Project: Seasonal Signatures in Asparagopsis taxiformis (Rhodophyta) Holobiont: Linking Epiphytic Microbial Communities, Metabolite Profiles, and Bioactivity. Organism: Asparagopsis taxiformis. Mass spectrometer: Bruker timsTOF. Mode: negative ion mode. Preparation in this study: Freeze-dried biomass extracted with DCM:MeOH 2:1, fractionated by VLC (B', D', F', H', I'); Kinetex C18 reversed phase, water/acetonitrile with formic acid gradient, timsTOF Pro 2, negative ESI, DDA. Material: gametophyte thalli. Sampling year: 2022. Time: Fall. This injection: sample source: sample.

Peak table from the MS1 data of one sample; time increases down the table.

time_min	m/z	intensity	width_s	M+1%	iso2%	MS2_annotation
4.82	112.9876	8.2e3	18	-	-
4.82	238.8855	5.0e3	37	-	-
4.86	127.0402	3.7e3	19	-	-
4.87	227.1293	5.1e3	19	-	-
5.00	430.8289	4.2e4	11	9	-
5.00	253.1451	4.5e3	17	-	-
5.05	181.1349	1.2e4	8	13	-
5.05	193.0907	3.2e3	7	-	-
5.12	363.1568	9.9e3	12	21	-
5.12	460.6351	6.0e3	8	-	-
5.12	462.6331	4.3e3	8	-	-
5.12	458.6372	4.0e3	11	-	-
5.14	345.1462	4.8e3	11	-	-
5.18	335.0520	4.2e4	7	14	-
5.18	379.0416	2.7e4	9	15	-
5.24	261.0602	3.1e3	33	-	-
5.25	448.5858	3.7e3	6	-	-
5.27	240.7520	7.0e3	7	-	-
5.27	452.5814	7.0e3	6	-	-
5.27	238.7538	6.7e3	7	-	-
5.27	450.5834	6.5e3	7	-	-
5.29	256.9586	6.8e3	14	-	-
5.29	355.1280	3.7e3	13	-	-
5.31	333.1461	3.0e4	12	20	-
5.31	377.1097	3.4e3	13	-	-
5.33	315.1354	2.0e4	13	21	-
5.33	239.0781	1.9e4	30	-	-
5.37	221.0675	3.3e3	29	-	-
5.39	301.1198	4.7e3	8	-	-
5.39	240.0794	3.7e3	29	-	-
5.43	418.1999	8.7e4	8	24	4
5.43	440.1814	6.6e3	8	-	-
5.43	546.1121	3.6e3	10	-	-
5.43	480.1747	3.5e3	6	-	-
5.47	157.1235	1.3e4	7	-	-
5.49	293.1761	1.1e5	6	20	3	C17H25O4-
5.49	236.1055	3.8e4	6	16	-
5.49	221.1547	2.2e4	6	-	-
5.49	220.1472	7.6e3	7	-	-
5.49	315.1582	7.3e3	9	-	-
5.49	642.5083	4.0e3	7	-	-
5.49	640.5103	3.4e3	7	-	-
5.49	644.5059	3.3e3	7	-	-
5.49	355.1508	3.0e3	6	-	-
5.59	500.6843	1.1e4	6	-	-
5.59	502.6821	6.7e3	6	-	-
5.59	498.6862	6.3e3	6	-	-
5.59	452.6626	5.2e3	7	-	-
5.59	454.6610	3.6e3	6	-	-
5.59	450.6653	3.4e3	7	-	-
5.73	530.5735	2.9e4	7	8	99
5.73	528.5756	1.4e4	7	-	-
5.73	534.5692	1.4e4	7	-	-
5.73	195.1388	3.5e3	8	-	-
5.73	526.5779	3.2e3	7	-	-
5.73	546.6723	3.1e3	12	-	-
5.77	489.0529	4.9e3	7	-	-
5.78	556.6551	3.9e3	6	-	-
5.82	431.0476	5.8e3	7	-	-
5.83	312.9148	5.1e3	147	-	-
5.92	578.5948	3.9e3	6	-	-
5.92	100.9858	3.4e3	167	-	-
5.92	580.5937	3.1e3	6	-	-
5.97	188.9396	2.3e4	215	-	-
5.97	400.8685	8.2e3	70	-	-
5.97	438.7448	4.3e3	7	-	-
5.97	440.7433	3.5e3	8	-	-
6.01	122.9677	7.5e3	213	-	-
6.02	335.2234	3.4e3	16	-	-
6.04	486.7316	2.6e4	7	-	-
6.04	362.7526	5.8e3	9	-	-
6.04	360.7546	5.1e3	9	-	-
6.06	195.1392	1.7e4	7	17	-
6.06	239.1294	5.1e3	7	-	-
6.08	171.1392	6.6e3	7	-	-
6.10	334.8967	1.1e4	75	-	-
6.10	652.6422	3.8e3	7	-	-
6.10	654.6407	3.4e3	9	-	-
6.12	218.9318	3.7e3	6	-	-
6.13	732.9401	5.9e3	12	24	-
6.17	277.1814	6.4e3	6	-	-
6.24	206.1554	5.8e3	5	-	-
6.25	440.8610	4.2e3	96	-	-
6.27	221.1551	1.5e4	6	-	-
6.27	326.9070	6.4e3	10	-	-
6.27	324.9089	3.9e3	8	-	-
6.27	420.1043	3.8e3	6	-	-
6.27	352.2133	3.4e3	5	-	-
6.27	328.9045	3.2e3	9	-	-
6.29	235.1219	2.3e4	6	16	-
6.29	292.1923	7.2e3	6	-	-
6.33	294.9043	1.0e4	157	-	-
6.33	206.9503	9.0e3	211	-	-
6.35	223.0287	6.0e3	6	-	-
6.38	232.0443	1.0e4	5	-	-
6.42	204.9136	3.2e3	214	-	-
6.43	228.9322	1.3e4	150	-	-
6.43	162.9603	3.2e3	158	-	-
6.47	223.1343	1.3e4	5	-	-	C13H19O3-
6.51	277.1847	7.4e3	16	-	-
6.61	124.9244	1.3e4	7	-	-
6.61	126.9221	1.1e4	7	-	-
6.61	138.9403	9.5e3	7	-	-
6.61	140.9381	9.3e3	7	-	-
6.61	432.6940	4.8e3	5	-	-
6.61	446.7101	4.3e3	6	-	-
6.61	386.6882	3.9e3	6	-	-
6.63	513.0784	6.1e3	11	-	-
6.63	734.9546	5.8e3	13	29	-
6.66	445.1872	5.9e4	6	29	-
6.66	265.1086	1.5e4	7	16	-
6.66	771.3391	1.1e4	6	51	-
6.66	145.0509	8.5e3	7	-	-
6.66	425.1586	7.7e3	6	-	-
6.66	431.1715	5.5e3	6	-	-
6.66	371.0727	4.6e3	7	-	-
6.66	328.9218	3.8e3	13	-	-
6.66	115.0402	3.6e3	7	-	-
6.66	385.1657	3.6e3	9	-	-
6.66	297.1536	3.2e3	9	-	-
6.68	265.1484	1.1e4	6	-	-
6.70	238.7541	4.5e3	7	-	-
6.70	240.7521	4.4e3	7	-	-
6.73	762.4120	4.7e3	5	-	-
6.73	758.4161	3.9e3	4	-	-
6.75	291.2001	5.9e3	13	-	-
6.75	760.4133	5.8e3	5	-	-
6.77	140.9783	3.3e3	194	-	-
6.81	269.2126	9.4e3	7	-	-
6.83	211.1341	9.8e4	5	14	-	C12H19O3-
6.83	167.1442	2.7e4	6	13	-
6.83	154.0636	1.8e4	6	-	-
6.85	276.7996	2.2e4	76	-	-
6.85	858.8356	9.4e3	18	25	-
6.87	594.9640	4.8e3	8	-	-
6.89	552.9378	3.6e3	6	-	-
6.90	311.1689	1.0e4	11	24	-
6.96	309.1742	4.4e3	6	-	-
6.96	227.2019	4.0e3	6	-	-
6.99	750.9053	6.8e3	21	-	-
6.99	305.2161	4.6e3	11	-	-
7.02	241.9475	7.3e3	5	-	-
7.04	344.8287	1.1e4	8	-	-
7.04	565.0646	3.9e3	8	-	-
7.06	199.1707	3.2e4	7	12	-
7.06	419.1070	2.5e4	7	19	-
7.06	459.0996	8.0e3	7	18	-
7.06	525.0714	6.9e3	8	-	-
7.06	397.1249	6.4e3	5	-	-
7.06	208.9088	3.5e3	8	-	-
7.06	547.0541	3.4e3	6	-	-
7.10	423.6601	3.4e3	6	-	-
7.12	470.7254	1.4e4	7	-	-
7.14	325.1849	1.2e4	11	18	-
7.14	196.0618	3.9e3	6	-	-
7.14	195.1390	3.3e3	6	-	-
7.17	667.0280	2.4e4	6	21	-
7.17	734.9193	3.0e3	5	-	-
7.19	186.9265	1.5e4	6	-	-
7.19	172.9108	1.4e4	7	-	-
7.19	607.0072	1.3e4	6	-	-
7.19	653.0134	7.8e3	6	-	-
7.21	293.1784	7.3e3	7	-	-
7.21	480.2831	5.9e3	6	-	-
7.21	421.2269	4.7e3	6	-	-
7.23	197.1551	5.3e3	5	-	-
7.23	752.9209	4.5e3	16	-	-
7.23	351.2179	4.3e3	5	-	-
7.25	154.0636	4.0e3	8	-	-
7.26	357.1350	6.3e3	11	-	-
7.26	197.0972	4.0e3	4	-	-
7.28	335.2236	5.3e3	6	-	-
7.40	339.2004	1.1e4	9	28	-
7.40	172.9104	5.6e3	7	-	-
7.43	225.1860	6.8e3	5	-	-
7.45	653.3016	3.1e3	5	-	-
7.49	255.2332	1.1e4	6	20	-
7.49	343.2492	9.0e3	5	-	-
7.54	213.1863	1.1e4	6	-	-
7.58	716.9447	7.6e3	7	24	-
7.58	844.8570	3.5e3	7	-	-
7.59	569.6225	1.1e4	20	-	-
7.59	281.2490	7.1e3	6	-	-
7.63	473.2831	2.4e4	5	31	-
7.63	297.2440	1.2e4	8	20	-
7.63	337.2388	3.2e3	14	-	-
7.65	322.9944	6.3e3	5	-	-
7.68	226.1815	5.8e3	6	-	-
7.70	476.3417	7.4e3	13	30	-
7.70	274.1848	5.5e3	12	-	-
7.72	876.8014	4.4e3	13	-	-
7.75	768.8717	4.3e3	7	-	-
7.79	299.2017	1.4e4	6	22	-
7.85	447.1379	2.8e4	8	21	-
7.85	425.1563	8.6e3	8	-	-
7.85	487.1305	8.1e3	9	21	-
7.85	552.2190	5.1e3	6	-	-
7.85	553.1024	4.9e3	10	-	-
7.85	351.2184	3.7e3	6	-	-
7.87	322.9942	5.3e4	5	15	-
7.87	233.1549	2.2e4	6	-	-
7.87	184.8637	4.6e3	17	-	-
7.87	483.1147	3.1e3	8	-	-
7.89	239.2019	1.1e4	6	-	-
7.92	391.2487	5.1e3	5	-	-
8.00	491.3231	1.7e4	13	29	-
8.00	513.3051	4.8e3	12	-	-
8.02	227.2020	2.5e6	8	15	1
8.02	255.2333	5.8e4	13	18	-
8.02	551.3443	1.2e4	13	28	-
8.05	557.4973	8.0e3	6	45	-
8.05	267.1948	8.0e3	6	-	-
8.05	309.2053	5.9e3	8	-	-
8.05	295.1898	4.3e3	6	-	-
8.07	365.1647	1.6e4	9	32	14
8.07	533.4067	8.7e3	10	36	-
8.07	840.8256	7.2e3	7	-	-
8.07	444.2448	4.8e3	8	-	-
8.07	419.1516	4.2e3	7	-	-
8.10	433.1224	1.0e4	6	-	-
8.10	411.1404	6.8e3	6	-	-
8.10	353.2337	5.1e3	9	-	-
8.10	370.3331	4.1e3	14	-	-
8.10	277.2179	4.0e3	7	-	-
8.10	473.1150	3.7e3	6	-	-
8.13	250.1453	6.0e3	7	-	-
8.20	269.2852	1.9e4	7	22	-
8.20	341.2702	5.5e3	6	-	-
8.20	287.2954	4.5e3	6	-	-
8.20	313.2752	4.2e3	6	-	-
8.26	448.8904	1.1e4	6	-	-
8.28	205.1600	1.9e5	6	15	1
8.30	301.1603	2.0e4	6	26	-
8.30	641.0066	5.8e3	5	-	-
8.30	643.0040	4.7e3	5	-	-
8.30	505.3541	3.8e3	5	-	-
8.34	613.0108	5.5e3	6	-	-
8.34	615.0081	4.1e3	5	-	-
8.36	253.2176	1.6e5	7	19	-
8.38	535.1702	6.3e3	8	29	37
8.38	459.2750	3.2e3	5	-	-
8.40	366.3017	4.6e3	6	-	-
8.44	281.2489	1.1e4	13	23	-
8.44	229.1600	4.1e3	5	-	-
8.50	241.2176	1.9e5	6	17	2
8.52	437.0730	1.6e4	7	16	28
8.52	414.9066	7.0e3	5	-	-
8.52	415.0913	5.9e3	5	-	-
8.52	473.0500	5.6e3	6	-	-
8.52	477.0656	4.3e3	6	-	-
8.52	475.0462	3.4e3	5	-	-
8.52	872.8516	3.2e3	12	-	-
8.52	451.0689	3.1e3	6	-	-
8.54	405.1865	6.3e3	6	-	-
8.54	301.2178	5.4e3	15	-	-
8.56	353.3062	2.1e4	8	24	-
8.56	408.3121	4.3e3	5	-	-
8.58	448.8907	1.2e5	5	15	-
8.58	336.3275	6.0e3	5	-	-
8.60	433.3329	6.4e3	6	-	-
8.68	306.1997	9.8e3	54	-	-
8.68	484.3054	5.9e3	5	-	-
8.70	279.2333	2.5e4	8	20	-
8.70	288.7787	5.8e3	110	-	-
8.74	429.3738	3.5e3	6	-	-
8.76	305.1978	4.2e4	36	-	-
8.76	429.2476	4.6e3	80	32	-
8.78	352.3224	2.1e4	7	26	-	C22H42NO2-
8.78	412.3436	1.3e4	7	-	-
8.78	351.2909	1.1e4	7	27	-
8.78	334.3121	5.7e3	6	-	-
8.78	398.3279	4.2e3	6	-	-
8.81	267.2334	3.6e4	9	17	-
8.81	355.0569	3.2e4	25	19	-
8.81	534.3030	5.2e3	6	-	-
8.81	381.0685	3.1e3	6	-	-
8.86	350.3069	8.1e3	10	21	-
8.86	428.3384	5.2e3	11	-	-
8.86	457.3320	4.9e3	7	-	-
8.86	429.3392	4.9e3	5	-	-
8.86	403.3586	4.8e3	7	-	-
8.86	385.3478	4.5e3	5	-	-
8.86	488.1809	3.1e3	7	-	-
8.90	427.0568	1.8e5	6	23	3
8.90	701.1691	5.1e3	10	40	-
8.90	727.1949	3.9e3	10	62	40
8.92	725.2133	8.0e3	20	-	-
8.92	711.1966	4.3e3	12	-	-
8.94	690.2839	2.8e4	38	-	-
8.94	461.1536	5.6e3	9	-	-
8.96	439.1724	1.0e4	8	-	-
8.96	345.0726	6.4e3	6	-	-
9.00	255.2333	7.8e6	7	17	2
9.00	585.5291	5.0e4	8	44	12
9.00	533.4555	2.7e4	7	34	-
9.00	295.2261	1.7e4	8	17	-
9.00	323.2208	1.3e4	10	23	-
9.00	676.2719	1.1e4	32	33	-
9.00	284.2600	9.7e3	36	-	-
9.00	337.2365	9.6e3	10	-	-
9.00	663.5061	9.1e3	7	50	-
9.00	255.7126	8.9e3	7	-	-
9.00	313.1921	8.3e3	8	-	-
9.00	255.4737	8.1e3	7	-	-
9.00	561.4382	7.6e3	7	44	-
9.00	255.4936	7.0e3	7	-	-
9.00	255.6888	6.7e3	7	-	-
9.00	255.7022	6.6e3	7	-	-
9.00	729.6255	5.5e3	8	63	-
9.00	373.2032	5.3e3	8	-	-
9.00	255.6563	5.3e3	7	-	-
9.00	255.9572	4.4e3	7	-	-
9.00	896.5437	4.4e3	8	-	-
9.00	886.5025	4.3e3	7	-	-
9.00	255.7862	4.2e3	7	-	-
9.00	573.4478	3.7e3	7	-	-
9.00	621.4052	3.3e3	7	-	-
9.00	726.2169	3.2e3	22	-	-
9.03	455.3535	8.1e3	8	-	-
9.03	658.2776	5.6e3	17	28	-
9.03	325.2379	3.6e3	7	-	-
9.06	691.2871	8.8e3	38	19	-
9.06	739.2289	7.3e3	17	46	-
9.06	715.1854	4.0e3	12	42	57
9.06	741.2118	3.1e3	10	69	-
9.08	589.1711	3.3e3	19	-	-
9.08	672.2936	3.3e3	18	-	-
9.08	444.1773	3.2e3	19	-	-
9.14	303.2336	1.9e4	8	19	-
9.17	331.0566	2.2e4	7	-	-
9.17	405.2225	9.6e3	10	29	-
9.17	357.0722	3.8e3	14	-	-
9.17	496.2825	3.6e3	28	-	-
9.19	281.2490	3.3e5	9	20	-
9.19	407.2657	9.2e4	65	-	-
9.19	459.2752	2.6e4	7	28	-
9.19	611.5441	4.2e3	11	-	-
9.19	476.2762	3.9e3	28	34	-
9.19	753.2442	3.9e3	14	46	-
9.22	443.2424	4.1e4	53	32	44
9.22	295.2648	1.5e4	10	20	-
9.22	603.1861	6.9e3	22	-	-
9.22	605.1823	3.5e3	26	-	-
9.25	686.3089	9.3e4	29	31	6
9.25	569.2256	2.5e4	10	36	14
9.25	415.1623	1.1e4	19	26	-
9.25	516.2885	8.8e3	26	31	-
9.25	555.2095	7.5e3	14	30	-
9.25	617.2020	5.9e3	23	38	46
9.25	509.2040	5.1e3	14	28	-
9.25	640.3031	4.7e3	26	35	-
9.25	140.9380	4.6e3	17	-	-
9.25	486.2184	4.3e3	7	-	-
9.25	545.1805	4.0e3	7	-	-
9.25	484.2198	3.7e3	10	-	-
9.28	700.3246	6.1e4	24	30	6
9.28	695.3124	5.7e4	7	40	-
9.28	681.2969	3.2e4	7	-	-
9.28	680.3183	8.9e3	27	-	-
9.28	138.9401	5.5e3	16	-	-
9.31	481.0964	6.3e3	8	-	-
9.31	465.1044	4.9e3	8	-	-
9.31	455.2735	4.4e3	39	-	-
9.34	479.0990	9.9e3	8	-	-
9.34	443.1224	9.1e3	8	-	-
9.34	666.3026	5.2e3	27	35	-
9.34	501.0815	3.9e3	7	-	-
9.39	126.9051	3.3e6	9	-	-
9.39	172.9106	2.9e5	9	-	-
9.39	516.2116	7.5e4	9	23	32
9.39	480.2348	7.0e4	9	25	-
9.39	186.9264	6.1e4	7	-	-
9.39	526.2401	4.3e4	9	26	-
9.39	540.2560	2.2e4	7	-	-
9.39	307.2648	1.1e4	11	-	-
9.39	543.2302	7.4e3	7	-	-
9.39	608.1475	7.1e3	7	-	-
9.39	562.1592	3.8e3	7	-	-
9.42	467.2869	2.3e4	62	33	13
9.46	269.2490	1.6e5	9	20	2
9.46	583.2410	2.9e4	11	32	14
9.46	408.2679	2.7e4	65	-	-
9.46	409.2652	1.0e4	63	24	-
9.46	429.1777	1.0e4	20	29	-
9.46	523.2196	5.6e3	13	30	-
9.46	631.2173	3.2e3	25	43	-
9.46	599.5444	3.2e3	17	-	-
9.48	453.2712	2.8e4	37	31	-
9.48	559.1961	4.9e3	11	-	-
9.48	447.1885	3.2e3	15	-	-
9.51	479.3743	5.9e4	7	31	-
9.51	465.3584	1.8e4	6	-	-
9.61	658.2776	1.7e4	11	30	-
9.61	591.4634	9.2e3	31	-	-
9.61	672.2929	8.6e3	11	32	-
9.61	470.9692	7.5e3	11	-	-
9.61	605.4791	6.0e3	34	41	-
9.67	242.1765	5.3e4	13	13	-	C13H24NO3-
9.67	157.1235	3.3e4	13	9	-
9.67	597.2564	1.6e4	10	40	-
